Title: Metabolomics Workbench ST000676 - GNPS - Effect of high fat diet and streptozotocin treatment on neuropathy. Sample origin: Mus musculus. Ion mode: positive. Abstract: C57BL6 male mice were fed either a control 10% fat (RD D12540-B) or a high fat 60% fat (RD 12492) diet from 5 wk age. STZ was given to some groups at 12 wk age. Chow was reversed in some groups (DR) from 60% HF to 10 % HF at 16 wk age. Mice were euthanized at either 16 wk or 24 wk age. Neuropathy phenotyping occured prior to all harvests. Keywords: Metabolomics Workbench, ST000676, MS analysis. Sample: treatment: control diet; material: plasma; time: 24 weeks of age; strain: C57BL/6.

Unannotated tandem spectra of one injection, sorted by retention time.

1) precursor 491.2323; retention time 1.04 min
main peaks (>15%): 491.235 59.063 | other peaks (<15%): 432.224 286.253 104.111 431.220 414.204 474.294 120.093 431.193 322.171 119.089 473.368 407.147 146.983 474.279 456.254 432.200

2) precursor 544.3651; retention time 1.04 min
main peaks (>15%): 184.073 88.113 526.327 | other peaks (<15%): 185.076 186.078 104.108 542.634

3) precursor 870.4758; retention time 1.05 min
main peaks (>15%): 439.247 474.292 455.172 870.469 474.270 261.113 263.128 397.193 457.249 414.228 | other peaks (<15%): 810.281 456.175 119.084 707.152 456.270 516.306 397.219 456.291

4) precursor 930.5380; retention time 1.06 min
main peaks (>15%): 930.539 516.312 439.247 474.285 261.114 263.126 | other peaks (<15%): 515.312 119.086 456.276 397.203 590.323 518.334 473.266 111.045 457.244 870.306 305.165 868.298

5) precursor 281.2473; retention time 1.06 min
main peaks (>15%): 151.029 150.026 149.023 281.247 207.092 | other peaks (<15%): 245.226 135.080 263.238 57.075 181.160 133.064 122.032 206.082 81.071 69.071 221.232 205.088 107.088

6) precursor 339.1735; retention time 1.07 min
main peaks (>15%): 283.111 339.173 227.049 256.962 129.069 | other peaks (<15%): 322.258 321.245 128.062 59.062 158.995 219.018 98.977 322.281 278.952 185.120 127.056 145.099 177.003

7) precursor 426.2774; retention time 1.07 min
main peaks (>15%): 426.276 88.113 409.323 | other peaks (<15%): 119.091 409.201 285.240 134.074 133.087 101.057 385.185 283.168 409.210 408.349 373.263 59.064 159.114 276.171 262.987

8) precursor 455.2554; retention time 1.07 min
main peaks (>15%): 455.255 59.063 | other peaks (<15%): 453.739

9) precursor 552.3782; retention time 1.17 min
main peaks (>15%): 494.325 | other peaks (<15%): 552.377 184.073 476.315 104.107

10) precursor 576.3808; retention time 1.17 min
main peaks (>15%): 518.327 | other peaks (<15%): 184.072 500.309 517.276 559.391 516.313 104.109 516.687

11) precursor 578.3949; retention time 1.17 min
main peaks (>15%): 520.341 184.073 578.393 | other peaks (<15%): 502.330 566.323

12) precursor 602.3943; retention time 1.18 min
main peaks (>15%): 544.341 184.073 602.394 | other peaks (<15%): 526.326

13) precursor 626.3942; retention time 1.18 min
main peaks (>15%): 568.340 184.073 | other peaks (<15%): 626.393 550.330

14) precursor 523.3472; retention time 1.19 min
main peaks (>15%): 523.349 184.073 | other peaks (<15%): 186.078 185.075 505.342 187.079 124.999 104.105 127.001 520.349 86.097

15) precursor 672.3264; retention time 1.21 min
main peaks (>15%): 590.319 672.323 531.247 509.203 | other peaks (<15%): 655.327 655.300 612.315 612.288 544.344 543.184 407.269 599.274 599.237

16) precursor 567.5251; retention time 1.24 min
main peaks (>15%): 508.253 507.250 | other peaks (<15%): 184.072 544.341 146.981 104.107 384.260 550.326 531.250 362.276

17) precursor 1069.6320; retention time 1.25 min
main peaks (>15%): 1069.641 544.341 568.341 | other peaks (<15%): 184.072 543.326 526.336 542.325

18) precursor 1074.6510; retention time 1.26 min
main peaks (>15%): 1074.660 1063.674 1061.660 | other peaks (<15%): 1039.680 542.324 520.341 1062.658 544.343 566.322 568.337 543.330 521.343 1064.682 1040.676 483.253 1062.606 549.277 1071.215

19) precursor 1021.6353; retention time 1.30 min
main peaks (>15%): 520.340 1021.626 | other peaks (<15%): 544.341 184.073 502.332

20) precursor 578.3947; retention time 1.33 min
main peaks (>15%): 520.341 | other peaks (<15%): 184.073 578.395 502.330 104.107

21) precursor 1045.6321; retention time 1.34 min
main peaks (>15%): 520.341 1045.633 544.341 | other peaks (<15%): 568.341 502.326 184.072

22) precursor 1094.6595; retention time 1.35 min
main peaks (>15%): 1094.647 569.340 568.337 | other peaks (<15%): 558.293 582.295 566.327 542.317 1087.653 567.322 550.334 184.073 1061.673 520.343 544.336 1087.695 559.298 583.295 543.327

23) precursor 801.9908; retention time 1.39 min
main peaks (>15%): 542.322 801.985 483.249 | other peaks (<15%): 520.341 544.341 518.317 566.314 543.325 104.107

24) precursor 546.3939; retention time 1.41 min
main peaks (>15%): 184.073 528.343 | other peaks (<15%): 185.076 104.107 124.999 186.077 544.618 86.098

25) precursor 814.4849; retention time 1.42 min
main peaks (>15%): 542.321 814.489 566.323 543.326 483.245 567.328 400.343 507.245 | other peaks (<15%): 484.254 544.333 518.323 753.390 104.108 508.250 568.339 567.300 560.328 519.332

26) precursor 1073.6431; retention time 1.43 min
main peaks (>15%): 1073.646 1015.675 1061.663 542.322 | other peaks (<15%): 520.338 566.322 544.339 546.349 1037.641 483.247 548.362 547.354 548.280 572.372 571.370 1062.688 570.369 543.329

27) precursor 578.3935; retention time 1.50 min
main peaks (>15%): 520.341 578.389 | other peaks (<15%): 518.322 184.073 502.329 459.248

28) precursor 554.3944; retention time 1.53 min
main peaks (>15%): 496.341 184.073 | other peaks (<15%): 554.394 478.330 104.107

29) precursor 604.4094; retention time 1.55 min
main peaks (>15%): 546.358 604.409 | other peaks (<15%): 184.073 528.347

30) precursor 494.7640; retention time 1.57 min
main peaks (>15%): 184.074 104.108 | other peaks (<15%): 477.232 86.103

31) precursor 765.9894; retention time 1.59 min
main peaks (>15%): 518.324 765.991 459.247 | other peaks (<15%): 519.330

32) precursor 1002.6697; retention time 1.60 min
main peaks (>15%): 1002.663 991.678 496.342 | other peaks (<15%): 518.324 992.690 992.655 459.249

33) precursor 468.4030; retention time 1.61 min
main peaks (>15%): 283.176 451.361 133.086 | other peaks (<15%): 89.061 177.111 239.149

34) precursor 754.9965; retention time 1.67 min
main peaks (>15%): 518.323 496.341 754.995 459.250 | other peaks (<15%): 478.329 184.073 104.107 519.327

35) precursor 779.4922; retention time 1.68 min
main peaks (>15%): 518.324 779.501 544.338 519.327 459.247 545.343 | other peaks (<15%): 485.266 460.254 486.264 104.108 496.342

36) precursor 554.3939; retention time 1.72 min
main peaks (>15%): 496.342 | other peaks (<15%): 554.396 184.074 478.331 104.107

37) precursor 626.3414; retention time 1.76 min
main peaks (>15%): 544.338 626.339 485.263 463.220 | other peaks (<15%): 566.319 568.341 104.106

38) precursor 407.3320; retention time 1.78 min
main peaks (>15%): 407.328 239.149 347.200 133.080 | other peaks (<15%): 349.209 89.066 184.064 155.014 151.095

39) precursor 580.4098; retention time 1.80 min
main peaks (>15%): 522.357 | other peaks (<15%): 580.410 184.074 504.348 104.108

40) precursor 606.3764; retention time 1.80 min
main peaks (>15%): 606.373 548.377 184.073 | other peaks (<15%): 523.353 547.350 522.344 490.301 311.300 496.347 546.333 530.348 604.505 589.326

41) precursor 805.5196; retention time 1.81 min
main peaks (>15%): 544.339 545.342 805.515 485.262 | other peaks (<15%): 486.272

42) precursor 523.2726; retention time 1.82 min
main peaks (>15%): 505.350 184.073 185.076 104.108 | other peaks (<15%): 340.295 105.111 125.000 521.697 446.277 86.098 258.111 166.063 339.292 504.348 259.115 60.083

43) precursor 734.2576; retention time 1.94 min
main peaks (>15%): 616.178 674.231 | other peaks (<15%): 734.249 638.160 532.339

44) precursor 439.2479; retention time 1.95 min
main peaks (>15%): 439.247 319.192 379.215 | other peaks (<15%): 207.100 135.081 263.127 422.366 305.171 133.065 119.086 159.115 161.131 107.084 199.110 337.205 177.125 173.099 320.189

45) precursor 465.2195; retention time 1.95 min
main peaks (>15%): 235.147 331.146 465.223 220.123 237.163 | other peaks (<15%): 197.073 259.011 301.141 313.135 281.108 448.240 223.146 119.086 211.042 167.064 213.053 225.066 299.117

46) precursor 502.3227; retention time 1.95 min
main peaks (>15%): 443.257 459.248 485.286 441.239 | other peaks (<15%): 485.345 104.106 361.265 339.285 401.208 88.114 133.089 461.244 361.297 119.080 313.281 189.167 461.228 195.002

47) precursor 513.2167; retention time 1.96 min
main peaks (>15%): 457.152 513.215 | other peaks (<15%): 495.358 184.072

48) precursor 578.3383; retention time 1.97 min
main peaks (>15%): 578.336 88.112 | other peaks (<15%): 520.342 435.170 457.200 519.298 491.240 518.258 393.087 533.282 279.160 184.071 228.998 502.330 449.137 576.513 561.311 475.257

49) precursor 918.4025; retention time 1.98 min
main peaks (>15%): 918.402 638.163 510.354 | other peaks (<15%): 656.170 594.166 532.337 504.355 753.438 521.151 532.364 856.535

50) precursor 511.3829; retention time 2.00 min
main peaks (>15%): 184.073 493.350 185.076 104.108 | other peaks (<15%): 328.295 105.111 125.000 509.732 86.097 434.274 258.112 327.293 166.063

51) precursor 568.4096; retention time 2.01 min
main peaks (>15%): 510.358 | other peaks (<15%): 568.411 184.073 492.347 104.107

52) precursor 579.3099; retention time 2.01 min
main peaks (>15%): 301.142 | other peaks (<15%): 521.343 88.113

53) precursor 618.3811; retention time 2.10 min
main peaks (>15%): 618.379 88.113 | other peaks (<15%): 531.278 616.413 119.086

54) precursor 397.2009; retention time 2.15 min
main peaks (>15%): 397.201 119.086 263.131 | other peaks (<15%): 135.081 133.066 111.041 199.112 197.129 380.350 133.101 207.099 380.324 119.022 196.121 296.202 288.241 69.037 187.102

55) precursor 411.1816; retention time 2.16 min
main peaks (>15%): 411.180 133.065 | other peaks (<15%): 296.189 370.217 243.104 304.696 310.170 119.084 89.056 353.178 187.107 105.070 133.087 79.057 277.095 111.040 217.046 177.103

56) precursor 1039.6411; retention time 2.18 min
main peaks (>15%): 508.376 509.381 533.286 532.280 534.285 550.309 549.300 551.309 531.278 1039.626 553.260 | other peaks (<15%): 548.299 398.212 399.207 413.189 412.190 397.189 548.322

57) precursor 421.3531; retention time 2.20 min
main peaks (>15%): 421.348 239.152 279.216 361.230 | other peaks (<15%): 297.221 88.116 133.092 89.058 312.246 320.254 380.163 380.281 361.245 339.274 59.063 121.096 404.293 159.116

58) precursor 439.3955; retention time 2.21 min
main peaks (>15%): 422.356 239.149 240.153 133.085 89.060 | other peaks (<15%): 134.089 177.112 195.123 90.062 178.115 196.127 377.204 421.344

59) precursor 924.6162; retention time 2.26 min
main peaks (>15%): 394.354 377.326 924.624 546.356 195.122 | other peaks (<15%): 570.235 569.228 547.366 548.360 531.272 864.567 554.262 553.261 864.357

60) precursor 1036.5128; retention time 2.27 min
main peaks (>15%): 531.276 548.303 546.355 | other peaks (<15%): 506.359 547.367 976.523 397.199 976.491 548.370 547.346 873.388 974.507 916.574 907.461 546.388 813.410 489.219 780.361

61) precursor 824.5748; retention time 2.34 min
main peaks (>15%): 824.578 546.356 465.236 | other peaks (<15%): 487.281 568.337

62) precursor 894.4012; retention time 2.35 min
main peaks (>15%): 894.401 638.158 616.179 | other peaks (<15%): 656.166 546.359 594.161 521.136

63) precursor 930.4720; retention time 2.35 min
main peaks (>15%): 616.178 674.230 930.469 546.360 | other peaks (<15%): 872.562 547.357 870.582 524.371 487.280

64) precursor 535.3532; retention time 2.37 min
main peaks (>15%): 524.371 487.281 535.361 | other peaks (<15%): 184.073 506.363 104.107 341.306 525.377

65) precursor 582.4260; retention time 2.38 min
main peaks (>15%): 524.373 | other peaks (<15%): 582.426 184.073 506.363 104.107

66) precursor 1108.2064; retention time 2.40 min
main peaks (>15%): 1108.215 546.356 1069.727 1049.756 1078.205 1050.757 | other peaks (<15%): 1048.761 487.283 1069.671 1077.710 1078.239 547.363 1050.721 104.113 1070.727 627.471 1077.657 1071.698

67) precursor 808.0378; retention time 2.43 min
main peaks (>15%): 546.354 808.037 487.281 | other peaks (<15%): 547.360

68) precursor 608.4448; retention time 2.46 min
main peaks (>15%): 550.389 184.073 | other peaks (<15%): 532.379 525.368 104.107

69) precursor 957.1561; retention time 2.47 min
main peaks (>15%): 957.151 546.355 816.021 | other peaks (<15%): 617.181 104.108 487.281 616.176 816.517 901.467 786.485 675.236 547.366 562.327 524.375 954.086

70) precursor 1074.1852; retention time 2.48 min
main peaks (>15%): 546.356 524.376 550.389 1070.731 1069.720 547.355 184.073 551.391 808.542 | other peaks (<15%): 548.348 1071.751 506.366 809.055 1071.707 1069.783 525.369 487.277 104.106

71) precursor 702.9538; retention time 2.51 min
main peaks (>15%): 561.825 643.366 519.368 659.417 184.073 | other peaks (<15%): 420.739 520.374 546.362 327.224 262.085 644.371 643.326 577.285 521.267 661.286 547.355 206.053 420.754

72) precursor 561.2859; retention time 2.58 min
main peaks (>15%): 561.290 | other peaks (<15%): 520.268 59.063 502.287 502.314 479.199 459.229 356.325 479.218 501.296 550.383 501.227 559.502 283.103 104.104 543.254 526.416 513.312

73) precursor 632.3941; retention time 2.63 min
main peaks (>15%): 632.393 102.128 | other peaks (<15%): 533.280 531.277 101.108 321.209 532.282 572.142 533.298 120.091 100.115 591.462 570.192 547.362 547.390 469.361 119.080 88.113

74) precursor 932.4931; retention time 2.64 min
main peaks (>15%): 637.309 654.335 | other peaks (<15%): 932.489 581.244
